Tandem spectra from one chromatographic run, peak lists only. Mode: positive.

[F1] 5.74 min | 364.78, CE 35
<mz>188.87 213.13 251.23 280.80 292.03 324.93 326.99 328.02 328.98</mz>
<intensity>11 8 5 100 22 11 37 5 9</intensity>

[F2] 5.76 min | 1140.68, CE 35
<mz>1010.55 1053.68 1081.62 1082.63 1083.62 1084.74 1121.72 1122.68 1123.68</mz>
<intensity>5 4 100 57 22 6 35 23 7</intensity>

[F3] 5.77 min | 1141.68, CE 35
<mz>1010.68 1081.65 1082.68 1083.65 1084.65 1121.65 1122.66 1123.60 1124.76</mz>
<intensity>6 100 68 25 8 41 24 11 5</intensity>

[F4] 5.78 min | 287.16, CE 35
<mz>174.98 198.40 209.08 210.16 211.04 212.17 213.10 247.89 249.98 251.08 252.09 268.97</mz>
<intensity>5 4 15 10 32 8 9 59 61 100 13 4</intensity>

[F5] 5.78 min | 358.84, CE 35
<mz>209.04 210.00 211.07 226.89 321.91</mz>
<intensity>65 7 14 100 22</intensity>

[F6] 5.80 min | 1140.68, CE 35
<mz>1053.70 1081.63 1082.68 1083.69 1084.62 1121.67 1122.64 1123.66</mz>
<intensity>5 100 53 20 5 40 18 9</intensity>

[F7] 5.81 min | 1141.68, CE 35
<mz>1053.73 1081.63 1082.67 1083.68 1084.63 1121.62 1122.63 1123.67</mz>
<intensity>4 100 64 27 8 41 30 11</intensity>

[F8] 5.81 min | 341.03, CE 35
<mz>209.09</mz>
<intensity>100</intensity>

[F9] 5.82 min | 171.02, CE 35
<mz>72.15 79.09 89.16 90.33 111.90 112.93 117.22 124.14 126.14 129.56 130.18 135.41 141.27 146.44 152.17 153.17 154.04 155.19</mz>
<intensity>11 8 77 8 9 8 7 8 8 28 43 10 7 12 22 60 100 43</intensity>

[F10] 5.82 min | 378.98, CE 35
<mz>209.12 247.99 309.17 310.01 311.13 312.02</mz>
<intensity>7 9 10 100 14 25</intensity>

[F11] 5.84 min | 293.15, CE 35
<mz>130.04 147.10</mz>
<intensity>5 100</intensity>

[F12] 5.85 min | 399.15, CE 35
<mz>250.16 251.27 298.16 299.22</mz>
<intensity>100 9 40 4</intensity>

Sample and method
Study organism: Solanum melongena
Acquired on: LTQ-FT (Thermo Fisher Scientific)
Sample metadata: tissue: peel of fruit; organism: Solanum melongena; cultivar: Senryounigou
Title: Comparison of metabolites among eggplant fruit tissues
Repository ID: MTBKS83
